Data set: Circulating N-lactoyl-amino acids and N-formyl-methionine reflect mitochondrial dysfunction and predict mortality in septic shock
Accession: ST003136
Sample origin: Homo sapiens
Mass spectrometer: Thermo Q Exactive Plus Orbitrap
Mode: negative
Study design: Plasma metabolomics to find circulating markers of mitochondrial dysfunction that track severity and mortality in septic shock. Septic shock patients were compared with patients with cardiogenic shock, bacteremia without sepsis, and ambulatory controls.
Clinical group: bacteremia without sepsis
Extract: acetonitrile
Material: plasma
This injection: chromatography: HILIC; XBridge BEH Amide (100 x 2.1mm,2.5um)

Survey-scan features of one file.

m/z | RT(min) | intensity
254.115 | 4.76 | 9.3e4
127.051 | 4.76 | 9.0e4
403.122 | 4.76 | 8.2e4
199.072 | 4.76 | 8.1e4
278.044 | 4.76 | 7.5e4
405.105 | 4.76 | 7.2e4
361.093 | 4.76 | 7.2e4
163.061 | 4.78 | 9.4e5
385.088 | 4.78 | 8.2e5
262.070 | 4.78 | 8.0e5
163.040 | 4.78 | 6.5e5
198.023 | 4.78 | 6.5e5
183.016 | 4.78 | 3.9e5
181.064 | 4.78 | 3.6e5
111.031 | 4.78 | 3.3e5
361.142 | 4.78 | 3.1e5
112.015 | 4.78 | 2.9e5
119.050 | 4.78 | 2.5e5
283.030 | 4.78 | 2.3e5
209.067 | 4.78 | 2.3e5
208.062 | 4.78 | 2.1e5
140.023 | 4.78 | 2.0e5
365.072 | 4.78 | 2.0e5
93.035 | 4.78 | 1.9e5
202.049 | 4.78 | 1.6e5
399.096 | 4.78 | 1.5e5
464.240 | 4.78 | 1.5e5
396.120 | 4.78 | 1.3e5
441.081 | 4.78 | 1.3e5
198.992 | 4.78 | 1.3e5
242.078 | 4.78 | 1.3e5
235.082 | 4.78 | 1.2e5
588.147 | 4.78 | 1.1e5
262.076 | 4.78 | 1.1e5
510.105 | 4.78 | 1.0e5
166.003 | 4.78 | 9.6e4
403.027 | 4.78 | 9.5e4
384.109 | 4.78 | 9.3e4
343.995 | 4.78 | 7.9e4
343.187 | 4.78 | 7.5e4
